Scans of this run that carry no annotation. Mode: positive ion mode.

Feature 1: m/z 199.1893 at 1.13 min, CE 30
large (over 15%): 199.1895
small (up to 15%): 111.1166, 74.0967

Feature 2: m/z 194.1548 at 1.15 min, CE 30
large (over 15%): 194.1547
small (up to 15%): 135.0446, 98.0602

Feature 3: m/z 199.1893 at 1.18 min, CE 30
large (over 15%): 199.1895
small (up to 15%): 74.0967

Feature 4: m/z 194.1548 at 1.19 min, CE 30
large (over 15%): 194.1546
small (up to 15%): 135.0445, 98.0603

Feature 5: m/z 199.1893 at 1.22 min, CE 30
large (over 15%): 199.1895
small (up to 15%): 83.0859, 74.0965

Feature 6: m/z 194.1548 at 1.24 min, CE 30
large (over 15%): 194.1547
small (up to 15%): 135.0445, 98.0603

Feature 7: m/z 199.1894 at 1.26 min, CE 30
large (over 15%): 199.1895
small (up to 15%): 74.0968

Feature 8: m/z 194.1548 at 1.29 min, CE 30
large (over 15%): 194.1547
small (up to 15%): 135.0446, 98.0603

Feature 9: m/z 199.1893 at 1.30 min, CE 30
large (over 15%): 199.1895
small (up to 15%): 74.0967

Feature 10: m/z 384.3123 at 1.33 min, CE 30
large (over 15%): 384.3162, 227.1287, 122.0688, 121.0650, 89.0600, 72.9361, 71.0859

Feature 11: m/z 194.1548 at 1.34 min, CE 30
large (over 15%): 194.1547
small (up to 15%): 135.0445, 98.0602

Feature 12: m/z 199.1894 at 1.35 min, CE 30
large (over 15%): 199.1895
small (up to 15%): 74.0966

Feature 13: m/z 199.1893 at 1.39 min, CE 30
large (over 15%): 199.1895
small (up to 15%): 100.0757, 74.0968

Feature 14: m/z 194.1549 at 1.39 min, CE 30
large (over 15%): 194.1548
small (up to 15%): 135.0445

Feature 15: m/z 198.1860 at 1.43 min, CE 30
large (over 15%): 198.1861
small (up to 15%): 97.1015, 83.0857

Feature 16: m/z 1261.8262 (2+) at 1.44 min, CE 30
large (over 15%): 1013.6584, 518.3235, 459.2498, 104.1073
small (up to 15%): 1510.0016, 1508.9901, 1015.6550, 1014.6625, 519.3268, 510.3578, 460.2531, 313.2748, 197.0600, 146.9823, 105.1106, 86.0967

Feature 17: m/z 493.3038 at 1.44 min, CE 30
large (over 15%): 223.1994, 215.1879, 205.8591, 142.1262

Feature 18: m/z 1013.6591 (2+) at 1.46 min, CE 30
large (over 15%): 1013.6586, 518.3236, 459.2497, 104.1073
small (up to 15%): 313.2748, 146.9822, 86.0967

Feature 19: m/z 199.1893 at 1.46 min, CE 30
large (over 15%): 199.1894
small (up to 15%): 74.0966

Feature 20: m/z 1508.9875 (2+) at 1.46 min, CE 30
large (over 15%): 1508.9922, 1013.6584, 518.3237, 459.2498, 104.1074
small (up to 15%): 599.4395, 510.3549, 313.2750, 146.9823, 86.0967

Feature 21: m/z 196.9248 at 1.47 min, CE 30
large (over 15%): 197.1736
small (up to 15%): 197.1304

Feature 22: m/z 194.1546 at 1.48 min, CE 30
large (over 15%): 194.1547
small (up to 15%): 135.0445, 98.0602

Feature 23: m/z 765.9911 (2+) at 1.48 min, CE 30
large (over 15%): 518.3238, 459.2501, 104.1073
small (up to 15%): 1013.6583, 519.3273, 460.2514, 313.2763, 196.6726, 146.9823, 86.0967

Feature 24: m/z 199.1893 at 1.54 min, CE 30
large (over 15%): 199.1895
small (up to 15%): 74.0967

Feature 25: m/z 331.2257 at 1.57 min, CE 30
large (over 15%): 331.2255
small (up to 15%): 197.7353

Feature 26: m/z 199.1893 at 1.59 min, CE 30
large (over 15%): 199.1895
small (up to 15%): 100.0760, 74.0965

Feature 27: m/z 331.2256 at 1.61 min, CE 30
large (over 15%): 331.2255
small (up to 15%): 331.1332

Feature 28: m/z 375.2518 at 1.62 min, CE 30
large (over 15%): 375.2518
small (up to 15%): 249.1104

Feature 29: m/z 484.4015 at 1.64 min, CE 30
large (over 15%): 88.1124

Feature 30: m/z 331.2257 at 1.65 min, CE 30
large (over 15%): 331.2257
small (up to 15%): 196.9892

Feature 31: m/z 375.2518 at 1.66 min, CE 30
large (over 15%): 375.2519
small (up to 15%): 249.1107

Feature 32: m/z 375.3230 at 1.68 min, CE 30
large (over 15%): 249.1103, 173.1181, 109.1015

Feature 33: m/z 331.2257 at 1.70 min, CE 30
large (over 15%): 331.2257
small (up to 15%): 82.8026

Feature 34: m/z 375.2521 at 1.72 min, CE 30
large (over 15%): 375.2520

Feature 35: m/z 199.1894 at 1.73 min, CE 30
large (over 15%): 199.1895
small (up to 15%): 74.0968

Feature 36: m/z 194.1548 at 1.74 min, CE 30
large (over 15%): 194.1547
small (up to 15%): 135.0445, 98.0604

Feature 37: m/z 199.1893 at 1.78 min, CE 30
large (over 15%): 199.1895
small (up to 15%): 74.0968

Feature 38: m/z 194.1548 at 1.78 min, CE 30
large (over 15%): 194.1546
small (up to 15%): 135.0444, 98.0604

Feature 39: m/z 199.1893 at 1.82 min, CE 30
large (over 15%): 199.1895
small (up to 15%): 74.0966

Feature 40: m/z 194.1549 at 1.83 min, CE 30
large (over 15%): 194.1546
small (up to 15%): 135.0444, 98.0602

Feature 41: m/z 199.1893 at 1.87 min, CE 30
large (over 15%): 199.1894
small (up to 15%): 74.0966

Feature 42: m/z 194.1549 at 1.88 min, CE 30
large (over 15%): 194.1547
small (up to 15%): 135.0445, 98.0603

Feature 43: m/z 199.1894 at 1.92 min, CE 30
large (over 15%): 199.1895
small (up to 15%): 74.0967

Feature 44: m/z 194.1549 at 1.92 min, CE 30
large (over 15%): 194.1547
small (up to 15%): 135.0446, 98.0604

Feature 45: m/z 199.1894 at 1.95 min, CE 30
large (over 15%): 199.1895
small (up to 15%): 74.0966

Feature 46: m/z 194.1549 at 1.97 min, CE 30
large (over 15%): 194.1547
small (up to 15%): 135.0445, 98.0602

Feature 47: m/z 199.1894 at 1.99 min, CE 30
large (over 15%): 199.1895
small (up to 15%): 197.0793, 74.0965

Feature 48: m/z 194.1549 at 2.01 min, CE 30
large (over 15%): 194.1547
small (up to 15%): 135.0446, 98.0602

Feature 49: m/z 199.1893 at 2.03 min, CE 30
large (over 15%): 199.1895
small (up to 15%): 100.0758, 74.0965

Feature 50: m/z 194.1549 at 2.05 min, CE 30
large (over 15%): 194.1548
small (up to 15%): 135.0445, 98.0603

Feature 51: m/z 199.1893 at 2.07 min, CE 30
large (over 15%): 199.1894
small (up to 15%): 74.0965

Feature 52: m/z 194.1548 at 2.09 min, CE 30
large (over 15%): 194.1546
small (up to 15%): 135.0445, 98.0603

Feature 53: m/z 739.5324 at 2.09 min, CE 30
large (over 15%): 739.5330
small (up to 15%): 477.3048, 459.2927, 403.2678, 184.8750

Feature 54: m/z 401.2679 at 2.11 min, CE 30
large (over 15%): 401.2679
small (up to 15%): 279.8004

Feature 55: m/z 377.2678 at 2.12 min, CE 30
large (over 15%): 377.2678

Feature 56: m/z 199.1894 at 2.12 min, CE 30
large (over 15%): 199.1895
small (up to 15%): 74.0966

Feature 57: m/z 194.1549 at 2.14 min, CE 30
large (over 15%): 194.1547
small (up to 15%): 135.0446, 98.0603

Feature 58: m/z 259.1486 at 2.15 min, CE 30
large (over 15%): 148.4440, 107.4568, 105.2541, 96.3820

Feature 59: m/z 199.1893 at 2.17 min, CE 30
large (over 15%): 199.1895
small (up to 15%): 74.0965

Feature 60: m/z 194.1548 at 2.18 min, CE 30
large (over 15%): 194.1547
small (up to 15%): 135.0446, 98.0606

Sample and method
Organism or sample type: Homo sapiens
Mass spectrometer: Thermo Q Exactive Plus Orbitrap
Material: jejunum lumen supernatant
Method: CSH, positive mode
Time: time point 10
This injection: factor: Time point 10
Dataset: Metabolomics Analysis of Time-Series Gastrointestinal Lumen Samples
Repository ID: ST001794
